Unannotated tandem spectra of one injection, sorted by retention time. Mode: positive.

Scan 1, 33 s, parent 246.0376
mass/charge	I(rel)
84.0777	68
113.0913	57
128.9881	81
129.0491	81
137.0231	87
140.0673	59
144.1004	68
158.0914	74
167.0756	72
186.1174	77
200.1268	72
229.1299	77
244.1979	118
246.0399	999

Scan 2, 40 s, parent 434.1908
mass/charge	I(rel)
100.1115	73
120.0811	80
190.0142	71
198.1559	99
199.0925	67
207.0652	69
212.0516	71
220.1115	71
242.1260	82
247.0321	71
307.1252	77
387.0305	69
392.2148	69
434.1893	999

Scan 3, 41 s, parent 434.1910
mass/charge	I(rel)
127.0888	164
169.0933	128
195.0397	81
201.0650	81
213.0524	81
267.0104	81
291.9194	81
305.0603	86
390.2056	125
392.1694	106
399.9961	83
417.2164	100
432.1353	103
434.1899	999

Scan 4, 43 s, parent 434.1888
mass/charge	I(rel)
129.1398	86
201.0684	110
202.0371	71
206.9697	77
207.0189	77
230.0347	77
241.1938	73
257.1954	88
265.0608	77
374.1580	77
406.2092	67
415.9813	83
416.1864	90
434.1915	999

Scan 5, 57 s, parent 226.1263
mass/charge	I(rel)
87.0434	206
103.0399	391
116.0721	90
125.0997	68
133.0854	76
146.0400	66
146.0649	80
151.0880	54
163.0972	605
164.1036	85
184.1001	56
191.0965	116
194.0434	65
209.1010	999

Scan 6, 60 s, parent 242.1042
mass/charge	I(rel)
94.0289	53
135.0897	53
154.9615	59
181.1590	81
189.1250	53
193.1448	66
196.9306	66
197.1302	115
208.0542	53
210.0392	70
217.9730	66
223.0533	64
239.0443	68
242.1020	999

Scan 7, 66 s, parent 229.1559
mass/charge	I(rel)
84.0460	158
129.0646	84
129.1002	77
143.0860	81
165.1131	84
173.0750	81
181.0522	131
184.1347	114
184.1513	135
199.0665	121
202.0589	87
208.0600	124
220.0877	77
229.1562	999

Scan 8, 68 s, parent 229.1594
mass/charge	I(rel)
84.0792	153
123.0419	143
129.1043	120
142.0505	120
145.9279	116
210.0423	116
229.1582	999

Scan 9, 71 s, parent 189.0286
mass/charge	I(rel)
115.9876	86
129.0554	54
132.0993	150
144.0789	54
161.1130	70
163.0443	121
165.0121	59
165.9767	43
167.0478	72
172.1406	97
189.0278	999

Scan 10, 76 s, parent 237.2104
mass/charge	I(rel)
76.0404	975
105.0698	714
112.0758	595
131.9800	595
133.0863	642
146.0629	618
150.1285	999
164.0745	737
175.0569	666
212.9330	785
220.1378	618
226.9162	761
230.9113	618
237.2078	642

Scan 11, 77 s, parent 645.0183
mass/charge	I(rel)
234.0834	673
249.7680	412
271.9810	586
315.1134	543
432.9971	478
439.0741	456
445.0042	434
475.8037	434
484.7377	391
488.0061	478
540.9629	695
576.6339	999
642.5071	673
645.0115	521

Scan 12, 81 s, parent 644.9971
mass/charge	I(rel)
177.0755	868
202.0699	552
232.0507	868
257.0435	526
257.9055	552
289.0464	684
326.0687	552
330.9469	841
331.0977	999
331.1461	762
446.9318	789
520.5610	684
531.0862	658
545.5350	631

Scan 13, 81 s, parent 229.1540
mass/charge	I(rel)
86.0983	355
95.0910	80
129.1030	102
154.9386	61
161.0457	107
163.9419	69
163.9615	83
168.1372	102
176.9717	85
185.9389	69
212.0890	120
219.0462	85
225.0057	102
229.1522	999

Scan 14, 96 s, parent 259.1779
mass/charge	I(rel)
109.9712	99
125.0257	87
132.0968	84
138.1277	99
158.0937	96
161.0864	75
175.1183	126
200.0758	72
200.1312	227
225.1513	72
242.1535	96
243.0822	87
254.9986	96
259.1764	999

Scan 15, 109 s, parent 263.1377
mass/charge	I(rel)
123.0947	117
137.0443	149
142.0708	177
156.9947	145
159.0053	131
161.0048	131
192.0375	117
203.0249	182
230.1211	168
233.0372	140
236.1021	271
236.2079	121
245.0975	182
261.1331	999

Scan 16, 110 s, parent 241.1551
mass/charge	I(rel)
89.0592	999
90.0639	83
110.0742	88
133.0871	290
134.0874	417
136.9336	110
161.0906	88
179.0688	91
195.1211	204
219.0242	75
226.0770	80
229.0623	91
233.0696	91
241.1581	185

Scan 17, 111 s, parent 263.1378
mass/charge	I(rel)
261.0870	33
261.1317	999
263.1365	242

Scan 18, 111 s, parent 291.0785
mass/charge	I(rel)
158.1254	80
176.0729	87
177.0438	119
200.1058	80
221.0563	78
229.1176	90
251.0824	192
265.1021	80
265.1491	124
271.0944	95
271.2489	78
277.0374	102
289.0915	999
291.0785	756

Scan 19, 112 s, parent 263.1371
mass/charge	I(rel)
261.1301	999
263.1369	295

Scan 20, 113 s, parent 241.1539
mass/charge	I(rel)
79.0441	36
89.0594	999
90.0631	396
107.0670	32
133.0875	266
134.0889	400
151.0965	123
152.0996	135
163.0349	32
177.1109	103
178.1154	147
196.1251	75
239.1473	106
241.1569	135

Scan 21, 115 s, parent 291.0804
mass/charge	I(rel)
89.0596	130
122.0648	92
152.0728	90
161.0733	92
163.0262	153
177.0452	179
192.0509	87
204.0991	110
239.0733	98
273.0897	127
274.0305	92
274.0726	84
289.0895	999
291.0846	531

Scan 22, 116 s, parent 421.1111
mass/charge	I(rel)
88.0597	57
149.0688	61
180.0770	63
195.0664	138
239.0872	93
276.9639	84
308.0299	100
333.0313	86
344.1444	68
345.0283	59
361.0168	86
367.9386	63
419.1393	70
421.1139	999

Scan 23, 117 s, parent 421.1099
mass/charge	I(rel)
121.0656	76
166.0992	81
189.1128	88
197.0638	73
211.0744	71
235.1071	61
247.0694	73
359.0588	66
371.0923	71
379.0018	81
410.1969	78
418.1819	66
419.1742	145
421.1104	999

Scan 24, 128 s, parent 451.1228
mass/charge	I(rel)
140.1042	58
206.0730	70
237.0241	60
243.9728	69
250.1659	77
260.0166	69
266.1039	65
279.0864	62
281.1056	79
331.1780	130
335.0407	117
449.1407	165
449.2498	77
451.1232	999

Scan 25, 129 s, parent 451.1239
mass/charge	I(rel)
130.0877	36
141.0926	38
142.9378	49
147.0632	51
147.1105	66
237.1295	43
247.0402	36
247.0838	49
265.1041	41
273.1655	39
307.0651	39
331.1763	122
386.8709	45
451.1215	999

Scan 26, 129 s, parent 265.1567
mass/charge	I(rel)
99.0438	64
120.0817	999
134.1033	69
150.0955	64
158.9022	94
161.0591	84
162.0559	72
165.0741	67
178.0549	62
219.1554	109
225.1467	69
237.0621	82
248.1423	74
265.1554	208

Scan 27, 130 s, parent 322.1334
mass/charge	I(rel)
115.0573	45
162.0417	45
175.1231	45
178.0684	50
206.1070	61
207.0533	57
251.0813	45
277.1034	52
277.1536	57
281.0562	52
314.1752	42
320.0867	46
320.1400	999
322.1356	246

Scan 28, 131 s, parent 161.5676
mass/charge	I(rel)
81.0676	68
100.9926	104
113.0387	172
113.1247	72
114.0377	64
117.0377	70
126.0446	496
135.0476	172
138.9760	70
139.0051	76
139.0528	999
145.0178	195
148.0575	615
155.8252	66

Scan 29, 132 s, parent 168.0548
mass/charge	I(rel)
91.0230	27
100.0266	34
111.0416	31
113.0307	30
126.0440	237
126.9926	26
135.0523	42
139.0531	380
146.0438	94
148.0577	159
151.1016	29
159.0349	27
163.0234	39
168.0542	999

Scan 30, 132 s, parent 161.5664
mass/charge	I(rel)
98.9742	126
104.0295	113
113.0353	107
114.0358	149
120.0841	81
122.0409	94
126.0436	530
133.9559	81
138.9899	84
139.0520	999
143.0017	126
145.0181	236
146.0175	165
148.0580	834

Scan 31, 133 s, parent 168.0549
mass/charge	I(rel)
84.9581	26
117.0387	36
125.9782	19
126.0442	144
139.0518	123
139.1020	20
142.0378	18
143.9941	21
146.0421	33
148.0096	17
148.0573	87
155.0469	53
163.0317	23
168.0547	999

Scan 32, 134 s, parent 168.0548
mass/charge	I(rel)
81.0350	82
121.0774	98
125.9846	88
126.0460	327
129.0350	108
135.0443	111
139.0520	273
139.1617	90
139.9830	82
143.9887	88
144.0443	98
148.0592	144
160.0449	93
168.0566	999

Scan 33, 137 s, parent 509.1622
mass/charge	I(rel)
113.0631	63
142.0528	49
162.0636	66
225.0459	50
310.1547	49
327.2018	167
337.0767	55
350.1549	52
389.9772	52
425.2289	50
458.0981	58
488.8341	52
507.1467	58
509.1636	999

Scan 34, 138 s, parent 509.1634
mass/charge	I(rel)
151.0397	49
163.9694	40
193.0475	40
239.0885	86
281.0903	40
309.1291	43
342.9775	40
345.0391	45
349.1748	62
393.2074	66
465.0108	42
483.1171	50
506.2710	42
509.1619	999

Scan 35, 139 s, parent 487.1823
mass/charge	I(rel)
189.0479	164
214.0902	189
233.0734	180
251.0818	154
393.1658	154
393.2095	999
407.1937	227
409.1685	233
423.2233	176
423.2423	176
485.1642	145
485.1971	224
485.2678	180
487.1761	964

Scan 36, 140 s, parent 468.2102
mass/charge	I(rel)
89.0608	248
131.0824	149
133.0841	189
134.0877	93
265.1785	104
283.2677	128
291.0364	104
371.2269	999
388.2059	133
388.2553	959
389.2596	237
393.2071	96
465.1888	333
466.2239	186

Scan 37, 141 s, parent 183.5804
mass/charge	I(rel)
86.0191	30
92.8760	30
100.9871	27
119.0000	38
126.0438	242
139.0538	296
148.0588	177
149.0551	28
159.9647	76
161.0663	999
161.1634	27
162.0639	46
163.0277	160
181.0373	99

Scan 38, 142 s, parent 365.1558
mass/charge	I(rel)
305.1587	152
306.1609	30
363.1634	999
365.1570	226

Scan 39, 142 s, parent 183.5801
mass/charge	I(rel)
100.9929	45
104.0291	57
126.0441	190
131.9750	43
139.0520	446
145.0199	60
148.0571	239
155.0344	47
161.0654	999
162.0683	61
163.0295	103
164.0314	46
172.8057	40
178.9110	40

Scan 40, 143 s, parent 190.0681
mass/charge	I(rel)
100.9899	53
126.0466	95
138.0536	38
139.0497	156
139.9887	29
145.0191	34
146.0428	92
148.0560	53
161.0647	571
163.0276	55
164.8092	44
168.0533	62
183.9339	48
190.0679	999

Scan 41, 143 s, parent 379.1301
mass/charge	I(rel)
187.0551	27
189.0476	27
201.1208	32
207.0551	83
221.0635	53
249.0465	30
251.0801	84
259.0869	32
277.0939	137
291.1176	39
319.1376	61
321.1256	87
377.1442	392
379.1317	999

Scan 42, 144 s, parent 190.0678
mass/charge	I(rel)
94.0720	37
95.0256	38
113.9443	41
117.0383	32
126.0429	208
139.0533	231
146.0424	59
147.0403	37
148.0545	75
161.0110	41
161.0650	560
168.0522	65
181.0348	38
190.0685	999

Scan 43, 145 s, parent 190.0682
mass/charge	I(rel)
121.9721	82
122.9424	74
135.0494	62
137.0935	44
139.0522	66
143.9975	56
145.0146	46
150.0397	68
155.0456	54
160.0522	68
161.0692	237
167.9725	90
168.0545	68
190.0696	999

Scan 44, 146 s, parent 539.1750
mass/charge	I(rel)
228.0845	29
239.0820	25
263.1404	18
287.1460	34
316.1755	21
419.2234	115
423.0295	20
437.2444	97
438.2491	23
439.2432	68
460.0975	19
537.1506	23
537.1987	20
539.1751	999

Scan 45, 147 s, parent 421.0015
mass/charge	I(rel)
133.0869	55
155.9920	54
161.0760	65
180.1040	57
200.0751	54
221.0221	137
238.9802	71
240.9794	62
293.0814	54
328.9742	101
332.2616	57
341.2090	55
419.0024	683
420.9996	999

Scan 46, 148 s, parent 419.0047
mass/charge	I(rel)
145.0075	116
163.0145	150
200.9909	108
217.1036	103
221.0154	121
227.0084	129
238.9911	216
240.9842	129
241.0250	118
265.0787	103
292.9804	124
328.9802	108
390.1584	113
419.0039	999

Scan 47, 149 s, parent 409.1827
mass/charge	I(rel)
120.0821	37
207.0566	27
211.0453	21
233.0869	28
265.1920	26
277.1008	18
278.9955	20
289.1119	18
321.1258	21
332.1198	19
365.1590	35
395.1307	21
407.1897	409
409.1837	999

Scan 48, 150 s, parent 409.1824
mass/charge	I(rel)
136.0752	17
161.1416	13
163.0313	10
205.0873	10
207.0549	21
221.1135	10
259.0944	11
277.0919	16
292.9739	11
321.1255	12
349.1881	15
365.1372	11
407.1896	111
409.1818	999

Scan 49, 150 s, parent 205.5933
mass/charge	I(rel)
119.0039	30
126.0441	101
139.0537	151
142.9952	33
145.0140	174
148.0550	96
152.0600	48
161.0650	738
163.0273	187
181.0365	65
182.0395	30
183.0777	999
189.0449	130
190.0486	40

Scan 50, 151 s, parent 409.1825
mass/charge	I(rel)
349.1838	158
407.1891	999
409.1849	314

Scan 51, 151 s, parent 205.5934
mass/charge	I(rel)
119.0005	66
124.9889	47
126.0450	71
139.0506	165
145.0164	78
148.0553	71
161.0663	802
163.0306	241
177.0423	45
181.0379	150
183.0784	999
184.0820	101
189.0464	54
192.0165	40

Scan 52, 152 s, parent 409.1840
mass/charge	I(rel)
349.1829	107
350.1878	26
407.1888	999
409.1883	97

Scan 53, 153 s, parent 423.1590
mass/charge	I(rel)
136.0764	22
251.0801	59
305.1582	30
306.1673	21
363.1619	197
365.1691	29
421.1089	40
421.1677	999
423.1584	613

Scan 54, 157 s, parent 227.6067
mass/charge	I(rel)
89.0598	68
126.0436	75
139.0527	142
145.0185	189
161.0653	713
163.0270	263
164.0300	80
174.0720	78
181.0370	219
183.0793	852
189.0436	293
205.0916	999
207.0546	698
225.0621	139

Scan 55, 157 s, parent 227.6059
mass/charge	I(rel)
100.9936	61
139.0515	164
145.0189	190
148.0564	96
161.0657	489
163.0283	246
174.0746	126
181.0362	162
183.0783	539
189.0453	223
196.0864	62
205.0920	999
206.0977	68
207.0557	301

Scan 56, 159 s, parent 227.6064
mass/charge	I(rel)
126.0446	64
127.0095	58
139.0502	161
145.0160	80
161.0661	414
163.0287	174
181.0385	157
183.0796	352
189.0433	214
196.0841	76
205.0914	999
207.0529	358
218.0941	61
225.0650	130

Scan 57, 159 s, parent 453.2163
mass/charge	I(rel)
393.2102	119
394.2124	20
451.2150	999
453.2156	70

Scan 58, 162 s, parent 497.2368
mass/charge	I(rel)
100.0793	18
133.0863	14
155.0728	11
155.1189	19
211.0750	12
225.0929	31
229.2019	16
253.0893	12
421.2122	16
452.2609	13
466.2697	31
478.2646	13
495.2927	192
497.2365	999

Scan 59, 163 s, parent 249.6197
mass/charge	I(rel)
145.0158	82
161.0665	383
163.0293	280
174.0726	119
181.0410	80
183.0781	256
189.0442	256
196.0871	80
205.0920	465
207.0547	347
218.1022	103
225.0649	103
227.1053	999
233.0702	333

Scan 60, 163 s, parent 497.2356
mass/charge	I(rel)
213.0865	8
226.0954	10
257.0436	9
321.1303	10
401.1021	9
414.1413	9
425.2577	8
466.2655	12
467.2731	18
478.2717	12
495.1622	15
495.2468	68
495.2983	105
497.2358	999

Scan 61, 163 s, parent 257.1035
mass/charge	I(rel)
84.9559	117
116.0675	117
116.9682	123
147.0366	448
160.0482	360
179.0019	152
182.0587	185
205.0155	154
205.0737	152
222.0280	86
235.0904	130
240.1021	93
249.0398	132
257.1021	999

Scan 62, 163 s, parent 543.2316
mass/charge	I(rel)
189.0463	34
207.0531	58
233.0718	106
234.0744	32
251.0803	94
277.0963	131
281.0860	41
303.1103	37
409.1686	34
453.2078	59
459.2798	42
497.2285	999
498.2305	265
499.2222	34

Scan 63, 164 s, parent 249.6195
mass/charge	I(rel)
89.0602	101
139.0512	90
145.0184	181
161.0648	357
163.0280	248
174.0733	122
181.0396	59
183.0789	266
189.0452	155
196.0846	98
205.0934	409
207.0542	433
227.1055	999
233.0688	230

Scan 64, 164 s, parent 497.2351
mass/charge	I(rel)
437.2339	88
438.2379	36
495.2424	999
497.2370	895

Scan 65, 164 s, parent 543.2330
mass/charge	I(rel)
207.0537	116
233.0722	93
251.0822	123
277.0956	187
303.1125	60
347.1321	27
365.1451	35
453.1916	51
454.2082	31
482.2573	34
497.2261	999
498.2279	181
499.2319	52
543.2272	53

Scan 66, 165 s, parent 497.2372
mass/charge	I(rel)
437.2370	116
495.2411	999
497.2383	145

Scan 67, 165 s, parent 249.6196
mass/charge	I(rel)
139.0548	194
145.0178	168
155.1151	122
161.0645	577
163.0285	438
181.0375	306
183.0772	355
189.0444	309
196.0864	257
205.0955	246
207.0564	314
225.0956	125
227.1054	999
233.0694	367

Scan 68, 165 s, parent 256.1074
mass/charge	I(rel)
98.9223	84
146.0431	251
147.0393	110
161.0669	271
182.0562	99
183.0803	366
189.0434	108
205.0925	153
225.0882	108
227.1058	120
234.0941	177
239.1481	126
251.0737	135
256.1050	999

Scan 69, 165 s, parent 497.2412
mass/charge	I(rel)
437.2357	115
438.2413	23
495.2414	999
497.2414	73

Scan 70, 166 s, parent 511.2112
mass/charge	I(rel)
157.0866	38
169.1276	39
207.0578	44
233.0686	84
277.1115	48
295.1265	36
321.1281	43
435.4927	38
451.2174	146
452.1494	42
493.2321	45
509.1547	72
509.2221	999
511.2141	955

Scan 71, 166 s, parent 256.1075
mass/charge	I(rel)
139.0514	136
139.0745	109
152.0626	199
161.0556	109
168.0571	242
169.1330	109
180.0761	161
181.0598	115
183.0882	208
204.0799	161
207.0550	146
227.1094	199
238.0376	161
256.1093	999

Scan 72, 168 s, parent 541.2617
mass/charge	I(rel)
151.0114	8
181.0466	8
236.1138	9
271.1307	9
339.1831	9
367.1678	8
397.1560	12
429.2394	8
483.0645	8
497.2306	8
507.1363	8
512.7203	8
539.2643	53
541.2626	999

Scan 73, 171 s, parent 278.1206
mass/charge	I(rel)
89.0622	106
145.0158	106
146.0414	95
159.0286	72
161.0644	122
163.0280	100
168.0588	151
174.0694	79
183.0780	117
189.0390	69
205.0921	122
227.1055	220
257.1129	70
278.1232	999

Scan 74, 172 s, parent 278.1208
mass/charge	I(rel)
152.0606	212
155.0480	76
159.0475	136
168.0575	76
181.0565	124
196.0862	78
223.1552	86
225.0847	97
227.1024	150
231.1383	115
234.0521	74
256.0992	76
263.0659	74
278.1210	999

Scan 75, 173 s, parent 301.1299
mass/charge	I(rel)
129.0719	132
138.0329	141
147.0375	656
160.0460	468
174.0711	182
179.0013	186
204.0719	157
205.0169	304
223.0271	220
231.0310	150
249.0445	468
257.1039	288
293.0710	129
301.1289	999

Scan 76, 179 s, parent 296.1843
mass/charge	I(rel)
80.0542	275
87.0422	49
89.0594	999
90.0659	53
102.0694	396
107.0704	45
111.0717	82
124.0811	250
133.0869	884
146.0928	63
155.1020	226
164.1050	69
177.1136	342
178.1149	59

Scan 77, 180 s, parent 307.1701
mass/charge	I(rel)
89.0619	119
126.0894	99
133.0839	149
136.0749	400
138.0917	572
144.0791	152
152.0692	182
164.0697	999
165.0761	117
166.0907	90
170.0823	104
182.0815	379
227.2002	74
289.1583	77

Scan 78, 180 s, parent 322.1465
mass/charge	I(rel)
103.0398	179
109.1059	136
155.0461	294
159.0521	106
164.0731	104
168.0538	202
174.0728	119
203.0780	138
227.1133	121
233.0686	115
247.1031	177
249.1126	148
251.0781	115
322.1462	999

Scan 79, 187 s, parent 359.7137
mass/charge	I(rel)
89.0598	999
133.0855	624
144.0773	301
166.0905	446
177.1139	271
188.1051	323
210.1162	208
232.1304	126
233.0700	92
277.0952	85
337.1698	97
340.7111	107
351.2026	378
351.7023	115

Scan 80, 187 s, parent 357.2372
mass/charge	I(rel)
89.0596	999
133.0867	689
144.0784	127
155.1006	195
166.0905	138
177.1122	522
188.1038	153
210.1161	121
221.1403	305
243.1541	105
265.1662	94
340.2127	618
340.7120	229
351.2020	111

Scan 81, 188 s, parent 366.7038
mass/charge	I(rel)
89.0609	500
103.0374	692
103.0752	353
133.0832	999
144.0795	407
147.0672	243
151.0668	250
166.0896	293
168.0573	300
173.0791	253
217.1072	614
269.1212	221
307.1761	296
358.1812	318

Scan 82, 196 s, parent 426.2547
mass/charge	I(rel)
89.0594	958
133.0858	999
144.0772	264
166.0891	315
177.1117	440
188.1033	320
210.1182	254
221.1402	194
232.1299	219
254.1421	184
406.7522	160
415.2688	149
417.2410	472
417.7447	166

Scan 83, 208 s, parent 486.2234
mass/charge	I(rel)
89.0609	178
124.0751	96
138.0915	381
168.0630	151
182.0803	169
243.1149	71
243.1519	144
272.1320	71
304.1181	87
345.1442	555
346.1416	73
349.1421	999
350.1414	114
486.2215	315

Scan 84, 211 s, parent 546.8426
mass/charge	I(rel)
80.0561	78
87.0451	145
89.0594	555
133.0858	999
134.0893	79
177.1130	353
188.1027	120
199.1258	214
221.1400	337
243.1523	292
265.1667	92
538.3312	143
545.2840	119
546.8438	100

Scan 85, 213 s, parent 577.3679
mass/charge	I(rel)
87.0428	119
89.0595	999
133.0858	923
166.0907	139
177.1118	524
221.1383	227
243.1530	167
265.1649	191
560.3441	204
568.8570	924
569.3580	658
571.3347	406
571.8380	206
577.3695	759

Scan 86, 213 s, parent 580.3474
mass/charge	I(rel)
89.0605	865
102.0677	193
133.0856	999
177.1127	652
188.1039	215
199.1253	165
568.8588	405
569.3549	186
569.8476	162
571.3342	527
571.8350	281
572.3281	181
577.3658	250
580.3447	502

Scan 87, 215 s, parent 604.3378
mass/charge	I(rel)
89.0614	491
133.0842	468
166.0871	189
177.1149	194
221.1337	110
254.1449	96
265.1675	101
359.1601	201
593.3491	400
593.8497	432
601.3306	145
601.8542	446
602.3577	501
604.3405	999

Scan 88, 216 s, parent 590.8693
mass/charge	I(rel)
80.0559	107
89.0593	999
90.0639	82
124.0824	99
131.0686	120
133.0872	869
155.1035	135
175.0955	92
177.1124	407
199.1296	167
210.1130	112
221.1377	112
265.1676	164
590.8638	76

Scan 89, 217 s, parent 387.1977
mass/charge	I(rel)
89.0655	76
131.0836	71
143.0854	96
149.1355	86
184.0338	83
194.1264	74
217.0929	96
230.1745	81
268.1249	140
314.1390	74
325.1661	118
335.1317	69
385.2744	128
387.2027	999

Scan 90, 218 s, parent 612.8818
mass/charge	I(rel)
87.0476	190
89.0584	391
102.0663	211
133.0856	999
144.0762	125
177.1133	341
199.1252	117
221.1371	255
265.1666	165
309.1987	94
604.3653	139
610.3658	154
611.3204	110
612.8771	147

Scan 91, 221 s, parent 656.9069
mass/charge	I(rel)
80.0532	121
89.0595	734
102.0671	223
133.0871	999
205.1549	131
235.1415	118
254.1444	138
284.1578	115
298.1700	154
309.1869	154
339.7179	147
647.3493	124
653.4146	128
655.3549	341

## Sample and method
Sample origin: Homo sapiens
Mass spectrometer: maXis impact HD
Study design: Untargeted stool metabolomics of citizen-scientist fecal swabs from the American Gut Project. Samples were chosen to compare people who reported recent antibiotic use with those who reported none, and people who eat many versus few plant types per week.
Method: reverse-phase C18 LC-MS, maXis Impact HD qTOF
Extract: 90% ethanol-water
Material: stool (fecal swab)
Data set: American Gut Phase 1 - Metabolomics
